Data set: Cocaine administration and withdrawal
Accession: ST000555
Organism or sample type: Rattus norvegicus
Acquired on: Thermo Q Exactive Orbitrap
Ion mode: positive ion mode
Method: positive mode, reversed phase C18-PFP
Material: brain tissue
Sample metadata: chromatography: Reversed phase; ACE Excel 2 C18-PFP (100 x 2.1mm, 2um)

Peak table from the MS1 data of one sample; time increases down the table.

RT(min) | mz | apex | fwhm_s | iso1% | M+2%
5.07 | 469.2 | 3.4e4 | 1 | - | -
5.07 | 558.4 | 3.3e4 | 2 | - | -
5.07 | 234.0 | 1.3e5 | 2 | - | -
5.07 | 330.0 | 1.1e5 | 2 | 34 | -
5.07 | 335.2 | 8.2e4 | 2 | - | -
5.07 | 239.2 | 8.2e4 | 2 | 27 | -
5.07 | 563.5 | 4.4e4 | 2 | 41 | -
5.07 | 164.3 | 4.3e4 | 19 | - | -
5.07 | 533.4 | 3.4e4 | 2 | 34 | -
5.07 | 528.3 | 3.0e4 | 3 | - | -
5.08 | 145.1 | 1.3e5 | 3 | - | -
5.08 | 217.1 | 1.1e5 | 3 | 25 | -
5.08 | 389.3 | 8.1e4 | 2 | 36 | -
5.08 | 391.3 | 6.1e4 | 3 | - | -
5.08 | 216.3 | 5.4e4 | 7 | - | -
5.08 | 393.3 | 3.9e4 | 4 | - | -
5.08 | 373.3 | 3.3e4 | 3 | - | -
5.08 | 357.2 | 3.1e4 | 4 | - | -
5.09 | 334.0 | 6.9e4 | 2 | - | -
5.09 | 251.1 | 5.6e4 | 3 | - | -
5.10 | 284.0 | 9.8e4 | 2 | - | -
5.10 | 519.9 | 7.3e4 | 3 | 31 | -
5.10 | 267.2 | 5.4e4 | 2 | - | -
5.10 | 286.2 | 3.0e4 | 5 | - | -
5.10 | 454.1 | 5.2e4 | 2 | - | -
5.11 | 545.4 | 1.0e5 | 2 | 42 | 26
5.11 | 570.2 | 7.5e4 | 3 | 40 | 18
5.11 | 262.1 | 6.7e4 | 2 | - | -
5.11 | 525.3 | 5.4e4 | 3 | - | -
5.11 | 245.2 | 4.9e4 | 4 | - | -
5.11 | 324.2 | 3.9e4 | 2 | - | -
5.11 | 519.1 | 3.5e4 | 5 | - | -
5.11 | 340.6 | 3.4e4 | 3 | - | -
5.12 | 347.2 | 7.6e4 | 2 | - | -
5.12 | 383.9 | 4.3e4 | 4 | - | -
5.12 | 202.0 | 3.6e4 | 17 | - | -
5.12 | 523.3 | 3.0e4 | 4 | - | -
5.13 | 196.8 | 1.3e5 | 15 | - | -
5.13 | 283.2 | 1.2e5 | 2 | - | -
5.13 | 229.2 | 9.0e4 | 2 | - | -
5.13 | 163.1 | 3.2e4 | 17 | - | -
5.13 | 230.1 | 2.9e4 | 8 | - | -
5.14 | 246.1 | 1.4e5 | 2 | 25 | -
5.14 | 244.1 | 8.0e4 | 3 | - | -
5.14 | 228.3 | 3.9e4 | 4 | - | -
5.14 | 591.4 | 3.2e4 | 3 | 47 | -
5.15 | 186.2 | 7.0e4 | 18 | - | -
5.15 | 621.5 | 5.4e4 | 2 | 37 | 30
5.15 | 278.1 | 4.1e4 | 6 | - | -
5.15 | 243.1 | 3.8e4 | 5 | - | -
5.15 | 166.1 | 3.6e4 | 17 | - | -
5.15 | 275.1 | 2.9e4 | 4 | - | -
5.16 | 260.1 | 1.1e5 | 2 | 23 | -
5.16 | 359.3 | 9.9e4 | 2 | - | -
5.16 | 167.1 | 7.7e4 | 16 | - | -
5.16 | 236.1 | 6.4e4 | 2 | - | -
5.16 | 276.0 | 4.5e4 | 4 | - | -
5.16 | 305.6 | 4.4e4 | 3 | - | -
5.16 | 265.1 | 4.0e4 | 5 | - | -
5.16 | 225.1 | 3.8e4 | 4 | - | -
5.16 | 428.5 | 3.7e4 | 3 | - | -
5.16 | 259.3 | 3.1e4 | 5 | - | -
5.16 | 241.2 | 3.0e4 | 9 | - | -
5.16 | 377.4 | 4.9e4 | 2 | - | -
5.16 | 575.2 | 4.5e4 | 2 | - | -
5.16 | 595.4 | 4.4e4 | 2 | - | -
5.16 | 327.2 | 4.1e4 | 3 | - | -
5.16 | 590.2 | 4.0e4 | 2 | - | -
5.16 | 345.1 | 3.9e4 | 3 | - | -
5.16 | 344.1 | 3.7e4 | 4 | - | -
5.16 | 237.2 | 3.6e4 | 9 | - | -
5.16 | 668.5 | 3.4e4 | 2 | - | -
5.16 | 596.4 | 3.0e4 | 2 | - | -
5.16 | 213.2 | 2.9e4 | 7 | - | -
5.16 | 376.3 | 2.9e4 | 6 | - | -
5.17 | 95.7 | 1.0e5 | 3 | - | -
5.17 | 240.1 | 3.0e4 | 3 | - | -
5.18 | 466.2 | 5.1e4 | 2 | - | -
5.18 | 343.2 | 5.0e4 | 4 | - | -
5.18 | 320.1 | 3.9e4 | 2 | - | -
5.18 | 220.1 | 3.6e4 | 16 | - | -
5.18 | 293.3 | 3.0e4 | 5 | - | -
5.19 | 331.4 | 1.1e5 | 3 | - | -
5.19 | 612.3 | 4.4e4 | 4 | - | -
5.19 | 297.2 | 4.2e4 | 12 | - | -
5.19 | 387.5 | 2.9e4 | 4 | - | -
5.19 | 235.3 | 1.1e5 | 2 | - | -
5.19 | 613.2 | 6.4e4 | 2 | 39 | -
5.19 | 617.5 | 4.0e4 | 2 | - | -
5.19 | 294.1 | 3.8e4 | 3 | - | -
5.20 | 642.2 | 9.7e4 | 2 | 36 | -
5.20 | 426.2 | 9.3e4 | 2 | 20 | -
5.20 | 341.9 | 8.8e4 | 2 | - | -
5.20 | 679.5 | 3.9e4 | 4 | 46 | -
5.20 | 611.5 | 3.4e4 | 4 | - | -
5.20 | 539.5 | 2.9e4 | 3 | - | -
5.21 | 456.4 | 5.1e4 | 2 | - | -
5.21 | 533.7 | 4.6e4 | 3 | - | -
5.21 | 223.2 | 3.6e4 | 16 | - | -
5.21 | 457.4 | 3.5e4 | 2 | - | -
5.21 | 193.1 | 3.2e4 | 7 | - | -
5.22 | 298.1 | 6.8e4 | 2 | - | -
5.22 | 281.2 | 5.2e4 | 7 | - | -
5.22 | 249.2 | 3.0e4 | 11 | - | -
5.22 | 598.1 | 2.9e4 | 2 | - | -
5.22 | 219.2 | 3.6e4 | 7 | - | -
5.22 | 282.3 | 3.6e4 | 8 | - | -
5.22 | 150.2 | 3.2e4 | 28 | - | -
5.22 | 603.7 | 3.0e4 | 3 | 50 | -
5.23 | 182.1 | 4.2e4 | 25 | - | -
5.23 | 365.2 | 4.0e4 | 2 | - | -
5.23 | 256.9 | 3.9e4 | 6 | - | -
5.23 | 423.2 | 3.7e4 | 6 | - | -
5.23 | 590.2 | 3.6e4 | 2 | - | -
5.23 | 591.2 | 3.3e4 | 3 | - | -
5.23 | 904.9 | 2.8e4 | 7 | - | -
5.24 | 314.1 | 6.7e4 | 3 | - | -
5.24 | 319.3 | 4.4e4 | 2 | - | -
5.24 | 737.7 | 3.7e4 | 2 | - | -
5.24 | 315.2 | 2.8e4 | 3 | - | -
5.25 | 268.2 | 4.7e4 | 2 | - | -
5.25 | 882.0 | 3.3e4 | 7 | 38 | -
5.25 | 421.2 | 4.1e4 | 6 | - | -
5.26 | 289.1 | 1.2e5 | 2 | - | -
5.26 | 335.2 | 1.2e5 | 2 | 34 | -
5.26 | 461.3 | 1.1e5 | 2 | 40 | -
5.26 | 463.3 | 7.6e4 | 2 | - | -
5.26 | 420.0 | 6.1e4 | 2 | - | -
5.26 | 445.3 | 6.0e4 | 2 | 46 | -
5.26 | 388.2 | 5.2e4 | 2 | - | -
5.26 | 429.3 | 5.2e4 | 2 | 46 | -
5.26 | 465.2 | 5.0e4 | 2 | - | -
5.26 | 392.2 | 4.7e4 | 2 | - | -
5.26 | 329.3 | 4.6e4 | 5 | - | -
5.26 | 425.2 | 4.6e4 | 2 | - | -
5.26 | 422.1 | 4.6e4 | 2 | - | -
5.26 | 450.0 | 3.3e4 | 3 | - | -
5.26 | 478.2 | 3.1e4 | 2 | - | -
5.26 | 612.9 | 3.0e4 | 3 | - | -
5.27 | 200.2 | 6.7e4 | 3 | - | -
5.27 | 646.2 | 3.7e4 | 3 | 66 | -
5.27 | 367.3 | 3.7e4 | 2 | - | -
5.27 | 287.2 | 3.3e4 | 9 | - | -
5.27 | 714.2 | 3.3e4 | 5 | - | -
5.27 | 476.1 | 3.2e4 | 2 | - | -
5.27 | 880.2 | 3.0e4 | 4 | - | -
5.27 | 278.3 | 5.6e4 | 4 | - | -
5.28 | 339.3 | 8.8e4 | 2 | - | -
5.28 | 205.2 | 5.4e4 | 18 | - | -
5.28 | 255.1 | 5.4e4 | 2 | - | -
5.28 | 191.2 | 3.6e4 | 7 | - | -
5.28 | 296.2 | 3.2e4 | 4 | - | -
5.28 | 554.3 | 2.8e4 | 3 | - | -
5.29 | 198.1 | 1.1e5 | 8 | - | -
5.29 | 272.0 | 8.5e4 | 2 | - | -
5.29 | 538.2 | 6.6e4 | 2 | 48 | -
5.29 | 387.4 | 4.6e4 | 4 | - | -
5.29 | 543.4 | 4.4e4 | 3 | 55 | -
5.29 | 271.3 | 4.3e4 | 4 | - | -
5.29 | 274.2 | 4.3e4 | 6 | - | -
5.29 | 299.3 | 4.1e4 | 3 | - | -
5.29 | 690.0 | 3.7e4 | 2 | - | -
5.29 | 795.6 | 3.3e4 | 2 | - | -
5.29 | 105.0 | 8.2e4 | 11 | - | -
5.29 | 399.2 | 4.2e4 | 3 | - | -
5.29 | 607.6 | 3.7e4 | 6 | - | -
5.29 | 204.2 | 3.6e4 | 7 | - | -
5.29 | 618.2 | 3.6e4 | 3 | 43 | -
5.29 | 343.2 | 3.2e4 | 3 | - | -
5.29 | 904.8 | 2.9e4 | 5 | - | -
5.29 | 514.4 | 2.9e4 | 2 | - | -
5.29 | 470.4 | 2.8e4 | 6 | - | -
5.30 | 537.8 | 3.4e4 | 3 | - | -
5.30 | 227.2 | 3.2e4 | 6 | - | -
5.30 | 604.3 | 3.1e4 | 4 | - | -
5.31 | 881.6 | 4.1e4 | 11 | - | -
5.31 | 691.5 | 3.4e4 | 3 | - | -
5.31 | 358.2 | 3.0e4 | 6 | - | -
5.31 | 340.2 | 6.9e4 | 2 | - | -
5.31 | 185.2 | 5.6e4 | 6 | - | -
5.31 | 345.3 | 4.7e4 | 2 | - | -
5.31 | 308.2 | 4.2e4 | 3 | - | -
5.31 | 523.8 | 4.0e4 | 1 | - | -
5.31 | 203.1 | 3.8e4 | 8 | - | -
5.31 | 220.1 | 3.5e4 | 7 | - | -
5.31 | 264.1 | 3.5e4 | 6 | - | -
5.31 | 669.2 | 3.4e4 | 5 | - | -
5.31 | 756.3 | 3.4e4 | 2 | - | -
5.31 | 268.3 | 2.8e4 | 5 | - | -
5.32 | 101.2 | 1.3e5 | 20 | - | -
5.32 | 200.9 | 1.2e5 | 6 | - | -
5.32 | 269.1 | 4.2e4 | 18 | - | -
5.32 | 119.1 | 3.9e4 | 7 | - | -
5.32 | 88.2 | 3.8e4 | 18 | - | -
5.32 | 622.6 | 3.4e4 | 3 | - | -
5.32 | 402.3 | 3.2e4 | 6 | - | -
5.32 | 396.4 | 3.1e4 | 5 | - | -
5.33 | 634.3 | 6.1e4 | 5 | - | -
5.33 | 371.3 | 5.1e4 | 2 | - | -
5.33 | 310.3 | 2.9e4 | 4 | - | -
